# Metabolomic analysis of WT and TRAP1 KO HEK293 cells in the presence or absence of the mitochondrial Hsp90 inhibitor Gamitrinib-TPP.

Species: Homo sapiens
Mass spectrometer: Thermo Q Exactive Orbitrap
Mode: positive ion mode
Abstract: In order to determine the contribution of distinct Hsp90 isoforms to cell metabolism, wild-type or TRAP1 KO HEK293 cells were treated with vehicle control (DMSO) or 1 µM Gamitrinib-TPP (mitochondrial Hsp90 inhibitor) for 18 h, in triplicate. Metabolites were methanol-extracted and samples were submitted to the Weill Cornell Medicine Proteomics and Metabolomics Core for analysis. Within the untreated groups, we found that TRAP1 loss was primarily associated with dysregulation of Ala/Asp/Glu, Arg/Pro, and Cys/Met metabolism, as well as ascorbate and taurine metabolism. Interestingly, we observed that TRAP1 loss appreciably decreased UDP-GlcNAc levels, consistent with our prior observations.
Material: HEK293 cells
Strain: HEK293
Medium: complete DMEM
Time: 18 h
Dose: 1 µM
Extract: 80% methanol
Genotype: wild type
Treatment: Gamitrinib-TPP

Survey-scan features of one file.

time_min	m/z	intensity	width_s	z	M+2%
21.73	218.139	1.2e5	6	-	-
21.73	220.119	1.2e5	5	-	-
21.73	175.098	1.1e5	20	-	-
21.73	144.040	1.1e5	5	-	-
21.73	89.060	1.1e5	6	-	-
21.73	114.069	1.0e5	6	-	-
21.73	87.044	1.0e5	4	-	-
21.73	229.227	8.0e4	23	-	-
21.73	180.159	7.8e4	6	-	-
21.73	95.024	7.5e4	6	-	-
21.73	170.154	7.2e4	9	-	-
21.73	185.165	7.0e4	22	-	-
21.73	143.070	7.0e4	8	-	-
21.73	239.150	6.9e4	5	-	-
21.73	180.089	6.7e4	6	-	-
21.73	172.170	6.6e4	8	-	-
21.73	262.130	6.5e4	8	-	-
21.73	221.140	5.1e4	5	-	-
21.73	145.122	4.9e4	8	-	-
21.73	238.166	4.4e4	6	-	-
21.93	114.073	2.3e5	4	1	4
21.93	149.082	1.9e5	6	-	-
21.93	123.079	1.7e5	6	-	-
21.93	101.096	1.4e5	7	-	-
21.93	98.071	7.7e4	7	-	-
21.93	71.086	6.0e4	7	-	-
21.93	94.053	5.5e4	8	-	-
21.93	98.096	5.2e4	7	-	-
21.93	83.060	4.9e4	7	-	-
21.93	111.079	4.4e4	7	-	-
21.93	129.127	4.1e4	8	-	-
21.93	90.073	3.3e4	8	-	-
21.93	85.040	3.3e4	8	-	-
21.93	107.060	2.8e4	10	-	-
21.93	112.112	2.3e4	8	-	-
21.93	115.112	2.1e4	8	-	-
21.93	125.082	2.0e4	8	-	-
21.93	130.050	1.6e4	8	-	-
21.93	73.065	1.6e4	8	-	-
21.96	297.082	6.0e4	6	-	-
21.96	223.064	5.7e4	6	-	-
22.09	114.073	2.7e5	5	-	-
22.09	101.096	2.2e5	5	-	-
22.09	149.082	1.4e5	4	-	-
22.09	297.082	1.4e5	4	-	-
22.09	223.064	1.3e5	4	-	-
22.09	123.079	7.9e4	5	-	-
22.09	71.086	6.9e4	5	-	-
22.09	98.096	6.7e4	7	-	-
22.09	129.127	6.3e4	7	-	-
22.09	90.073	4.0e4	7	-	-
22.09	83.060	3.7e4	7	-	-
22.09	161.082	3.6e4	8	-	-
22.09	115.112	3.0e4	7	-	-
22.09	166.109	2.9e4	4	-	-
22.09	85.084	2.5e4	11	-	-
22.09	73.065	2.3e4	8	-	-
22.09	99.079	2.1e4	7	-	-
22.09	371.315	2.0e4	8	-	-
22.09	82.053	2.0e4	7	-	-
22.09	224.063	2.0e4	10	-	-
22.09	299.079	1.8e4	10	-	-
22.09	142.123	1.7e4	8	-	-
22.09	83.086	1.7e4	14	-	-
22.09	299.062	1.7e4	14	-	-
22.32	101.095	1.7e5	8	-	-
22.32	87.079	1.5e5	7	-	-
22.83	84.081	1.2e5	7	-	-
22.85	124.087	9.9e4	5	1	-
22.85	297.082	2.9e4	5	-	-
22.85	223.064	2.6e4	5	-	-
